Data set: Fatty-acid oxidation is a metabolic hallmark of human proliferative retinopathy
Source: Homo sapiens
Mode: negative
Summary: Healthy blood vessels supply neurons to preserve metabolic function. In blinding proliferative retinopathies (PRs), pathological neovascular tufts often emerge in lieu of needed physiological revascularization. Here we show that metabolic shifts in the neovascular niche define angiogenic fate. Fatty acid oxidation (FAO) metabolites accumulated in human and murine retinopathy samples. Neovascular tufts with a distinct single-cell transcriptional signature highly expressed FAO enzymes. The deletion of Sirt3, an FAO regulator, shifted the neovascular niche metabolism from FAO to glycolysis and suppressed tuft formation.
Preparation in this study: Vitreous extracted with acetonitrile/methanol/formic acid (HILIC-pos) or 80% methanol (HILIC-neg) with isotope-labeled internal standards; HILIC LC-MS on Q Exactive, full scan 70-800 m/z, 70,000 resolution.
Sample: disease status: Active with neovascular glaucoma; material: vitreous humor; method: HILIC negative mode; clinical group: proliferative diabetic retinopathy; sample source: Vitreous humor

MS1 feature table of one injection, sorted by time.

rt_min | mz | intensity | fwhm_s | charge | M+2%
15.39 | 96.977 | 3.2e5 | 21 | - | -
15.39 | 136.936 | 1.2e5 | 3 | - | -
15.39 | 119.017 | 7.0e5 | 4 | - | -
15.41 | 175.036 | 2.0e5 | 4 | - | -
15.42 | 119.017 | 7.1e5 | 1 | - | -
15.42 | 89.024 | 1.1e6 | 2 | - | -
15.42 | 212.065 | 7.4e5 | 12 | - | -
15.42 | 78.967 | 1.7e5 | 3 | - | -
15.43 | 89.024 | 1.2e6 | 1 | - | -
15.44 | 212.086 | 6.9e5 | 25 | - | -
15.44 | 212.061 | 2.9e5 | 6 | - | -
15.45 | 119.017 | 6.9e5 | 2 | - | -
15.45 | 89.024 | 1.4e6 | 2 | - | -
15.45 | 172.951 | 1.7e5 | 2 | - | -
15.48 | 78.967 | 2.0e5 | 4 | - | -
15.49 | 172.965 | 1.6e5 | 2 | - | -
15.50 | 89.024 | 1.4e6 | 9 | - | -
15.50 | 177.040 | 1.0e6 | 26 | - | -
15.52 | 141.017 | 1.5e6 | 2 | - | -
15.52 | 110.000 | 1.7e5 | 10 | - | -
15.53 | 172.966 | 1.6e5 | 9 | - | -
15.54 | 78.967 | 1.6e5 | 3 | - | -
15.55 | 109.996 | 6.8e5 | 17 | - | -
15.56 | 110.993 | 4.3e5 | 14 | - | -
15.56 | 177.040 | 1.0e6 | 6 | - | -
15.57 | 141.017 | 1.5e6 | 4 | - | -
15.57 | 175.035 | 2.2e5 | 5 | - | -
15.57 | 172.966 | 1.3e5 | 2 | - | -
15.59 | 78.967 | 2.0e5 | 2 | - | -
15.59 | 124.012 | 2.0e5 | 12 | - | -
15.60 | 254.020 | 1.4e5 | 2 | - | -
15.61 | 110.993 | 4.8e5 | 3 | - | -
15.61 | 212.067 | 8.5e5 | 12 | - | -
15.61 | 141.001 | 1.9e5 | 12 | - | -
15.61 | 78.967 | 1.9e5 | 1 | - | -
15.62 | 109.996 | 7.1e5 | 4 | - | -
15.62 | 89.024 | 1.3e6 | 3 | - | -
15.63 | 169.018 | 3.7e5 | 42 | - | -
15.63 | 96.977 | 2.7e5 | 4 | - | -
15.63 | 212.058 | 2.4e5 | 7 | - | -
15.63 | 212.095 | 1.3e5 | 11 | - | -
15.63 | 212.092 | 2.3e5 | 11 | - | -
15.65 | 78.967 | 1.9e5 | 2 | - | -
15.65 | 172.965 | 1.4e5 | 4 | - | -
15.65 | 172.950 | 1.3e5 | 3 | - | -
15.66 | 255.018 | 1.3e5 | 2 | - | -
15.67 | 78.967 | 1.9e5 | 2 | - | -
15.68 | 172.965 | 1.5e5 | 8 | - | -
15.69 | 110.993 | 5.3e5 | 4 | - | -
15.69 | 175.037 | 2.2e5 | 6 | - | -
15.70 | 134.973 | 1.4e5 | 14 | - | -
15.71 | 141.017 | 1.6e6 | 8 | - | -
15.71 | 109.996 | 7.9e5 | 6 | - | -
15.71 | 110.993 | 4.9e5 | 2 | - | -
15.71 | 96.977 | 3.0e5 | 4 | - | -
15.73 | 89.024 | 1.4e6 | 4 | - | -
15.73 | 110.000 | 2.1e5 | 23 | - | -
15.73 | 78.967 | 2.1e5 | 3 | - | -
15.74 | 109.996 | 7.7e5 | 1 | - | -
15.74 | 172.950 | 1.2e5 | 3 | - | -
15.75 | 78.967 | 1.9e5 | 2 | - | -
15.76 | 110.993 | 5.0e5 | 3 | - | -
15.78 | 89.024 | 1.4e6 | 2 | - | -
15.78 | 175.036 | 2.3e5 | 6 | - | -
15.78 | 119.017 | 8.3e5 | 4 | - | -
15.79 | 109.996 | 8.1e5 | 3 | - | -
15.79 | 96.977 | 2.9e5 | 3 | - | -
15.79 | 89.024 | 1.3e6 | 1 | - | -
15.80 | 78.967 | 1.9e5 | 2 | - | -
15.81 | 172.950 | 1.4e5 | 3 | - | -
15.82 | 212.061 | 3.7e5 | 17 | - | -
15.83 | 89.024 | 1.4e6 | 2 | - | -
15.83 | 175.037 | 1.8e5 | 3 | - | -
15.84 | 89.024 | 1.4e6 | 2 | - | -
15.86 | 78.967 | 1.9e5 | 4 | - | -
15.86 | 172.966 | 1.3e5 | 7 | - | -
15.86 | 212.056 | 1.2e5 | 2 | - | -
15.86 | 212.065 | 9.4e5 | 39 | - | -
15.86 | 175.036 | 2.2e5 | 9 | - | -
15.86 | 172.950 | 1.6e5 | 2 | - | -
15.86 | 186.965 | 1.3e5 | 7 | - | -
15.87 | 124.012 | 2.4e5 | 15 | - | -
15.88 | 119.017 | 8.3e5 | 5 | - | -
15.88 | 175.051 | 1.8e5 | 4 | - | -
15.89 | 172.965 | 1.5e5 | 7 | - | -
15.89 | 141.017 | 1.6e6 | 4 | 1 | -
15.92 | 89.025 | 1.3e6 | 2 | - | -
15.92 | 109.996 | 8.4e5 | 5 | - | -
15.92 | 78.967 | 2.1e5 | 4 | - | -
15.92 | 172.950 | 1.3e5 | 4 | - | -
15.92 | 110.993 | 5.6e5 | 9 | - | -
15.93 | 96.977 | 2.9e5 | 8 | - | -
15.94 | 141.001 | 1.7e5 | 2 | - | -
15.94 | 175.035 | 2.1e5 | 4 | - | -
15.97 | 110.993 | 5.7e5 | 3 | - | -
